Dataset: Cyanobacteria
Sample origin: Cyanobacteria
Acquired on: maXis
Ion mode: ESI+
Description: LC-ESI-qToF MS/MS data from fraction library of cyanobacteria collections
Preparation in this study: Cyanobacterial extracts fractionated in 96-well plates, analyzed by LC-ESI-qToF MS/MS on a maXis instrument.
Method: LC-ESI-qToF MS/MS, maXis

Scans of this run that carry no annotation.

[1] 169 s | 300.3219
mz,intensity
140.141,100
141.138,21
143.084,21
162.972,62
179.967,22
185.085,22
203.072,24
209.153,24
219.102,21
220.938,23
223.098,31
223.941,34
235.162,31
240.983,33
241.995,21
242.141,22
256.017,25
257.983,21
263.728,24
266.029,24
291.051,21
298.128,27

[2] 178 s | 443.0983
mz,intensity
119.089,52
191.072,60
197.134,57
209.048,65
219.028,52
235.126,53
263.057,58
271.084,57
287.095,91
297.064,74
313.193,62
317.128,73
323.029,60
334.966,53
351.178,58
352.081,54
383.101,56
383.179,54
387.398,65
388.162,53
425.054,57
441.205,100

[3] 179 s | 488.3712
mz,intensity
99.040,24
122.035,28
148.085,20
181.080,18
188.162,20
240.021,20
241.151,20
333.108,20
405.871,19
412.275,38
413.272,100
414.271,36
424.681,21
452.016,23
452.283,19
467.782,20
470.288,66
471.291,29
477.483,20
485.303,21
485.796,18
486.058,20

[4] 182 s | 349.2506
mz,intensity
68.062,26
130.039,28
140.145,27
143.045,25
145.068,26
181.083,25
184.049,28
197.131,27
213.081,26
218.966,32
219.069,28
240.990,28
248.133,29
251.120,25
253.133,25
255.122,25
269.004,28
269.994,25
311.913,26
313.153,27
319.186,47
347.178,100

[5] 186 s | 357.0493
mz,intensity
85.893,28
109.063,31
136.974,31
154.036,27
173.058,44
186.098,25
187.071,57
193.119,27
200.008,26
207.095,27
229.083,28
230.090,100
231.086,41
232.077,27
234.899,25
239.118,30
251.036,35
292.158,33
313.081,26
317.080,29
317.824,27
355.188,50

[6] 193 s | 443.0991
mz,intensity
132.053,34
133.062,31
145.100,46
215.038,33
230.119,36
231.092,39
235.091,36
247.122,46
277.024,32
283.099,33
290.948,70
293.136,32
295.124,38
299.114,31
301.138,57
309.881,35
315.120,100
316.123,90
319.171,45
357.997,35
399.003,83
441.295,36

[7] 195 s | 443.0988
mz,intensity
119.086,13
144.094,13
159.116,19
175.072,14
177.052,14
177.090,14
203.070,20
214.064,15
231.098,17
269.121,15
276.134,16
289.113,18
290.949,23
299.127,14
301.143,14
315.119,100
316.116,18
355.979,13
369.001,16
385.146,14
399.007,48
412.409,13

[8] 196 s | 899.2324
mz,intensity
135.036,5
176.046,4
205.081,4
215.069,5
227.068,4
233.078,4
259.093,8
316.964,4
318.140,5
330.973,5
342.979,24
343.981,4
356.992,10
358.972,4
415.002,5
427.034,12
459.013,7
461.043,100
462.043,25
605.266,5
798.262,4
896.464,7

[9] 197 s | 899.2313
mz,intensity
145.025,11
161.013,11
194.996,9
216.834,12
238.076,10
243.102,17
272.107,10
279.162,14
290.949,10
313.151,9
341.151,11
342.976,28
357.002,21
388.209,9
412.054,10
414.996,17
427.030,21
429.051,14
459.008,16
461.042,100
462.047,36
867.857,10

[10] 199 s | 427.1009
mz,intensity
115.053,61
159.119,55
177.880,55
182.043,52
216.104,57
223.135,100
224.135,58
227.086,51
237.042,51
267.120,59
269.141,55
275.162,54
301.141,54
302.920,55
303.097,53
318.083,57
347.169,59
350.891,56
351.185,53
386.188,56
387.213,53
390.077,56

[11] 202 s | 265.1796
mz,intensity
95.051,55
111.083,46
116.910,52
129.040,53
151.015,50
176.093,50
181.016,56
185.060,52
193.155,55
199.977,53
200.149,46
201.051,55
202.040,50
202.091,49
204.110,55
207.101,55
230.131,49
237.039,45
245.965,45
263.127,100
263.158,62
265.181,46

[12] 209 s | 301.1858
mz,intensity
98.052,8
109.062,8
117.073,9
156.033,9
162.971,12
163.034,9
175.072,16
177.054,9
178.045,10
180.042,9
181.011,10
184.116,10
193.075,10
204.147,8
211.023,9
214.096,100
225.126,13
230.122,9
245.833,9
246.087,13
255.098,100
257.106,14

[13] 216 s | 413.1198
mz,intensity
105.067,50
179.900,56
199.027,45
215.058,50
217.038,46
219.095,52
232.095,46
249.884,48
256.985,49
263.085,50
263.166,48
282.015,53
287.040,48
297.190,46
301.137,100
309.814,47
311.185,45
314.914,52
323.129,69
343.182,52
347.185,80
395.305,48

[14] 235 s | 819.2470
mz,intensity
215.102,24
216.105,8
285.146,7
342.006,16
359.014,5
383.015,7
411.042,21
412.044,7
413.057,62
414.058,13
429.053,100
430.057,18
431.067,4

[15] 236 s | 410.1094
mz,intensity
103.053,72
109.031,67
131.099,65
133.100,79
140.849,71
169.091,76
178.026,71
185.091,100
188.113,65
194.127,68
196.026,65
217.112,76
253.782,73
276.058,73
280.163,69
283.130,97
285.146,100
287.088,77
313.193,77
319.953,69
369.902,67
370.878,81

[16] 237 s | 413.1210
mz,intensity
71.099,19
119.081,13
135.041,14
149.026,13
166.870,15
209.070,14
217.088,19
217.986,15
227.103,19
245.094,16
247.060,14
257.144,14
283.141,23
285.139,20
287.143,16
288.813,14
312.158,13
319.122,16
335.265,16
345.158,14
371.177,15
411.041,100

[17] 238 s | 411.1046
mz,intensity
118.072,48
123.121,59
131.083,83
133.068,84
133.100,88
148.039,100
161.063,41
163.105,53
172.120,49
197.080,48
200.991,43
203.005,48
225.078,54
229.106,50
244.134,46
249.161,51
261.098,46
265.068,62
266.087,48
283.128,72
284.135,66
409.318,42

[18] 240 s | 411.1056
mz,intensity
119.083,24
129.072,17
131.082,22
145.104,18
159.109,18
169.091,17
190.141,16
191.102,20
199.104,20
200.087,20
207.068,31
220.997,17
223.132,31
227.105,38
259.060,16
283.131,100
284.135,45
285.144,47
334.107,17
335.123,16
350.032,20
373.073,24

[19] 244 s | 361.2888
mz,intensity
111.043,50
117.034,56
131.085,62
155.083,49
159.061,50
161.098,72
165.022,53
165.068,51
183.115,67
188.112,51
195.107,51
221.065,62
234.121,62
238.124,50
250.164,61
255.166,52
261.126,73
318.207,56
356.738,63
359.014,66
359.178,64
359.230,100

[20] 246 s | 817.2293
mz,intensity
229.040,5
273.034,4
283.134,7
284.136,5
285.146,13
302.143,4
342.003,6
342.975,7
383.008,23
411.041,100
412.045,14
413.058,29
414.057,6
429.053,47
430.060,5

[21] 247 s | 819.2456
mz,intensity
125.099,8
132.051,6
215.101,10
262.105,6
283.132,6
284.133,9
285.144,11
301.140,8
314.861,7
342.008,12
342.977,17
383.010,28
384.012,10
409.222,8
410.223,7
411.041,100
412.043,41
413.058,68
414.059,13
429.050,61
430.057,30
447.230,8

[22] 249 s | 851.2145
mz,intensity
191.046,7
202.009,5
273.073,6
292.111,4
328.035,4
358.954,13
360.958,5
398.988,7
429.048,5
443.191,5
445.026,100
446.034,15
446.091,5
446.217,4
447.038,8
451.043,5

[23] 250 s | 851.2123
mz,intensity
191.046,6
207.029,8
211.090,4
301.108,5
317.947,10
358.950,6
388.181,6
398.078,4
398.987,7
429.051,10
445.027,100
446.029,16
447.026,15

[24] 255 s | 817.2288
mz,intensity
175.072,8
215.103,8
284.142,7
285.149,6
301.978,6
341.985,6
342.015,7
342.978,47
353.009,6
371.032,6
373.193,6
383.007,20
384.017,7
409.198,8
411.041,100
412.047,16
413.055,36
414.058,6
415.074,35
416.077,8
429.052,75
430.056,9

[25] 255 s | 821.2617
mz,intensity
175.071,6
191.044,7
215.070,6
215.104,9
283.122,5
285.141,5
286.178,5
301.138,10
301.975,5
303.135,4
342.977,33
343.983,5
375.195,5
383.010,31
411.038,18
412.043,8
413.057,25
414.066,7
415.072,57
416.077,17
429.051,100
430.054,14

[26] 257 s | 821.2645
mz,intensity
175.069,7
215.103,6
216.068,8
286.154,5
287.158,6
301.139,6
330.969,5
342.009,8
342.978,34
343.982,5
352.992,7
383.010,45
384.008,10
411.041,19
412.048,6
413.056,14
414.060,9
415.072,64
416.075,6
429.052,100
430.053,18
600.520,5

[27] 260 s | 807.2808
mz,intensity
121.021,5
145.003,4
188.080,4
283.130,8
287.158,10
288.168,5
337.236,5
347.993,5
407.046,6
410.056,5
411.048,16
412.045,6
413.051,15
414.058,7
414.428,5
415.011,5
415.072,100
416.077,19
417.081,8
526.920,5
662.735,6
693.199,5

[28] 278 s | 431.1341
mz,intensity
135.042,5
175.071,31
176.074,4
187.070,4
193.081,4
215.064,5
216.072,6
285.147,6
287.160,11
301.976,14
302.948,7
342.979,100
343.983,14
383.010,6
413.054,4
429.049,7

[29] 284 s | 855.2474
mz,intensity
150.956,5
155.991,6
158.073,7
172.878,6
212.036,6
221.032,6
223.064,7
231.032,5
248.138,6
258.131,5
336.078,6
358.972,9
360.239,7
364.984,7
399.206,6
433.021,6
433.676,6
446.052,6
447.040,100
448.044,18
449.046,15
590.926,5

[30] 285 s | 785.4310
mz,intensity
137.062,6
147.076,6
175.069,23
193.080,8
235.131,8
248.135,9
287.127,6
287.157,11
331.186,28
332.191,8
342.978,21
359.215,18
360.224,6
375.205,6
376.221,10
377.228,100
378.234,20
381.270,9
413.052,10
423.183,6
431.065,69
432.068,8

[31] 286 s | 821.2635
mz,intensity
153.880,4
175.071,7
216.119,4
241.076,4
243.103,4
250.102,5
285.147,10
287.172,5
311.346,4
312.972,4
342.981,10
345.073,5
394.836,5
409.061,4
411.040,12
413.055,100
414.062,25
414.926,4
415.071,10
416.078,6
431.068,19
432.069,4

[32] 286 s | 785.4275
mz,intensity
118.040,4
175.072,11
193.082,10
194.127,6
204.096,5
216.081,4
223.131,8
248.133,5
287.160,10
301.176,8
330.174,5
331.185,17
332.190,5
342.978,21
343.981,11
359.216,14
360.221,8
375.209,6
377.228,100
378.234,20
431.067,30
432.072,7

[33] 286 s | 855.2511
mz,intensity
133.061,7
175.075,8
255.074,7
303.194,7
305.137,6
315.151,7
317.944,7
358.952,39
360.950,7
365.999,7
374.362,7
377.226,7
384.160,8
392.029,7
400.215,10
430.656,8
447.039,100
448.045,36
448.994,6
449.043,15
480.230,7
499.087,7

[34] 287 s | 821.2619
mz,intensity
286.148,12
287.157,8
342.980,17
411.040,5
413.056,100
414.061,9
415.073,22
416.070,6
418.216,4
431.067,24

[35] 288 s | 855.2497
mz,intensity
191.047,8
229.039,8
256.146,7
276.792,7
300.890,8
303.139,8
317.950,7
331.051,7
339.080,9
358.676,9
358.949,51
359.969,8
371.173,7
379.936,7
445.039,17
447.042,100
448.045,12
449.046,17
506.806,7
522.807,7
528.666,8
629.945,7

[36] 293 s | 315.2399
mz,intensity
68.931,36
129.070,44
141.097,48
164.078,47
201.817,47
209.987,42
218.993,37
221.190,41
229.061,37
230.008,41
238.949,38
240.882,38
240.989,38
245.151,37
245.902,42
248.101,41
249.143,37
251.944,45
252.908,35
268.919,53
273.919,37
313.177,100

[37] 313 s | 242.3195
mz,intensity
63.990,41
94.033,50
106.073,29
107.084,26
128.070,34
135.043,29
141.071,37
141.981,30
153.067,36
162.971,100
163.036,32
177.915,31
179.117,29
180.980,33
181.992,38
185.076,41
195.085,29
198.118,26
199.949,32
209.071,31
210.119,29
211.023,32

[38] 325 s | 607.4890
mz,intensity
174.076,5
200.171,5
263.127,4
292.965,4
315.192,100
316.193,21
317.196,11
417.813,5
515.962,5

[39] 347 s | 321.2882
mz,intensity
108.050,52
121.099,51
137.051,52
163.120,98
166.842,53
174.073,60
180.985,54
196.086,51
200.148,71
207.098,69
211.144,51
212.154,56
239.896,53
242.288,62
260.201,52
262.111,63
275.941,52
277.215,74
283.081,54
305.252,57
319.169,88
319.223,100

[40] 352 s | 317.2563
mz,intensity
93.070,4
129.980,4
145.106,5
162.980,4
163.110,4
179.957,4
194.976,5
200.149,5
213.165,4
238.936,5
242.927,5
259.005,5
273.219,9
281.006,5
290.270,4
299.115,4
314.981,5
315.156,8
315.193,100

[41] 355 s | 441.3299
mz,intensity
125.132,57
165.081,63
205.931,67
243.095,53
260.172,51
261.110,54
269.092,57
286.181,53
315.904,51
317.788,61
355.795,69
365.134,75
372.158,55
374.956,63
376.873,54
398.836,60
399.322,55
409.117,52
421.376,72
438.251,100
439.134,53
439.786,57

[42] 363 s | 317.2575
mz,intensity
137.132,19
151.076,19
160.079,17
163.105,17
171.064,17
179.970,16
183.115,18
186.073,23
194.085,17
229.160,18
240.990,30
244.873,20
253.189,16
260.175,22
261.139,18
279.174,17
298.090,17
301.219,17
301.781,27
312.844,17
315.153,41
315.192,100

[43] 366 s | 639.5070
mz,intensity
199.096,74
247.082,68
258.134,59
317.208,85
319.041,64
323.164,66
329.209,58
331.195,71
342.986,75
374.808,72
389.062,59
430.060,74
440.916,58
441.058,67
449.386,60
506.224,74
507.304,66
509.750,59
547.933,72
553.310,100
554.291,89
625.365,75

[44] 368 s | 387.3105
mz,intensity
119.043,19
163.069,19
165.045,23
173.962,20
220.124,21
221.115,21
230.904,19
257.110,37
283.152,23
302.175,22
313.108,19
317.210,38
318.899,25
329.188,23
345.242,20
349.858,22
353.924,22
357.076,23
369.219,28
372.225,23
385.108,19
385.237,100

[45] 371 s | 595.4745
mz,intensity
119.082,43
131.048,46
132.983,44
135.128,47
170.086,42
199.091,49
243.116,58
259.113,47
300.209,52
361.190,54
395.733,51
406.142,47
462.273,49
469.266,58
484.087,49
489.580,46
508.758,48
509.270,100
516.282,46
553.154,48
570.789,43
592.445,55

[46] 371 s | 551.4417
mz,intensity
55.980,71
115.958,55
127.035,51
148.116,59
199.095,100
200.092,58
235.124,67
257.102,51
288.143,62
303.148,54
335.093,79
355.044,58
357.271,59
365.217,64
378.110,59
409.788,54
470.979,62
475.460,54
480.935,57
496.301,67
527.498,51
531.276,67

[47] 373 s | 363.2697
mz,intensity
97.103,21
131.086,21
135.073,26
149.094,21
150.087,21
157.116,24
169.108,22
190.157,21
205.072,21
221.141,22
239.088,20
255.169,35
265.182,27
285.232,22
301.215,31
305.210,21
319.225,33
345.252,27
347.261,41
348.259,22
353.200,41
361.232,100

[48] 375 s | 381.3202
mz,intensity
139.035,100
140.041,13
153.053,18
161.098,12
180.055,13
195.098,12
234.160,20
236.140,13
238.153,36
253.145,24
267.158,21
271.158,13
279.236,15
282.001,15
282.148,13
291.148,18
317.202,16
335.206,14
344.922,15
363.249,21
364.255,23
379.249,20

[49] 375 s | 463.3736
mz,intensity
110.970,60
124.953,61
127.038,69
209.150,59
213.990,60
221.118,55
226.872,55
243.119,65
245.150,65
248.094,63
249.139,65
292.215,63
293.727,65
295.093,61
318.206,57
363.220,83
363.934,59
368.917,61
377.203,100
380.199,55
425.651,55
440.156,56

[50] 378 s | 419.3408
mz,intensity
141.088,56
143.080,58
149.133,64
229.074,55
229.127,67
239.071,57
272.166,65
293.132,93
317.208,80
318.083,62
319.216,57
324.024,58
335.185,59
337.226,100
353.209,63
358.232,78
368.043,56
369.874,58
376.151,56
378.161,58
397.153,58
399.313,58

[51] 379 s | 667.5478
mz,intensity
199.062,13
211.060,53
212.061,10
217.075,10
225.078,14
229.072,65
230.077,11
247.083,38
257.106,14
269.104,13
335.187,65
336.188,19
343.182,12
353.196,100
354.202,30
371.207,44
372.214,11
377.225,11
383.171,38
384.178,13
507.298,27
508.299,14

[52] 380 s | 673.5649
mz,intensity
127.869,8
129.083,8
139.043,10
157.114,8
159.037,9
187.071,9
217.080,9
229.078,13
256.958,9
264.164,11
279.154,16
317.202,11
339.237,8
341.202,16
357.190,22
359.213,100
360.215,14
361.230,26
377.225,10
381.255,22
394.210,11
671.490,8

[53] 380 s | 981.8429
mz,intensity
211.062,55
229.074,48
247.082,31
257.104,11
335.187,57
336.186,11
341.205,14
353.198,50
354.202,20
355.205,13
359.211,27
371.208,54
373.217,15
383.168,13
496.306,11
507.302,19
508.295,13
667.443,100
668.445,43
669.442,29
673.465,15
674.461,19

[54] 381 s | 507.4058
mz,intensity
116.022,39
135.040,30
155.062,32
183.096,30
187.074,31
189.096,36
193.088,30
229.068,51
289.077,32
295.167,91
311.177,33
319.137,47
348.033,33
359.151,33
371.214,55
378.172,39
413.216,33
422.076,100
422.216,38
432.031,43
439.069,91
476.581,31

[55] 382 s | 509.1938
mz,intensity
155.067,6
211.059,10
218.075,6
231.095,6
293.149,6
295.164,30
311.146,6
317.214,9
357.874,7
364.896,7
372.893,8
381.204,11
382.033,7
421.213,9
421.671,6
422.070,10
423.078,8
428.309,6
439.073,10
463.071,7
483.935,7
507.328,100

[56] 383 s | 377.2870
mz,intensity
192.109,11
207.135,8
213.197,5
223.128,10
229.078,7
234.157,19
237.149,6
249.153,6
250.150,9
256.168,5
263.160,22
264.164,7
266.957,5
277.136,8
279.157,22
297.248,6
301.145,6
319.189,7
329.691,6
333.882,6
353.197,6
375.250,100

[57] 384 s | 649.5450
mz,intensity
111.043,9
177.123,18
207.098,34
208.103,8
215.055,9
229.075,9
235.127,15
262.111,9
307.224,8
314.250,8
323.129,7
337.232,100
338.238,30
343.219,7
353.199,8
355.236,9
405.257,9
420.164,8
420.200,8
553.932,8
575.856,8
591.432,8

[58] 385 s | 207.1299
mz,intensity
100.017,22
113.051,22
114.033,24
123.036,31
123.114,29
126.048,44
133.059,22
135.057,22
142.063,22
151.071,47
153.061,22
165.165,23
168.097,100
168.197,24
173.117,37
177.102,95
181.055,29
186.105,86
195.115,72
199.063,29
201.074,36
203.065,26

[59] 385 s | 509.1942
mz,intensity
77.096,8
95.080,9
170.980,10
171.064,9
211.063,25
217.819,9
229.076,15
230.089,10
315.002,9
323.125,11
337.144,9
352.174,9
369.817,9
381.194,17
448.468,10
463.076,35
464.074,16
491.098,9
491.331,9
493.326,10
502.431,8
507.328,100

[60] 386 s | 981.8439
mz,intensity
211.063,39
215.057,10
229.073,63
241.075,12
247.084,24
335.188,57
336.191,27
351.178,13
353.199,100
354.202,12
359.218,21
371.207,32
372.220,21
383.173,23
507.298,23
508.304,16
631.429,17
650.418,10
667.443,60
668.451,40
670.444,10
673.456,10
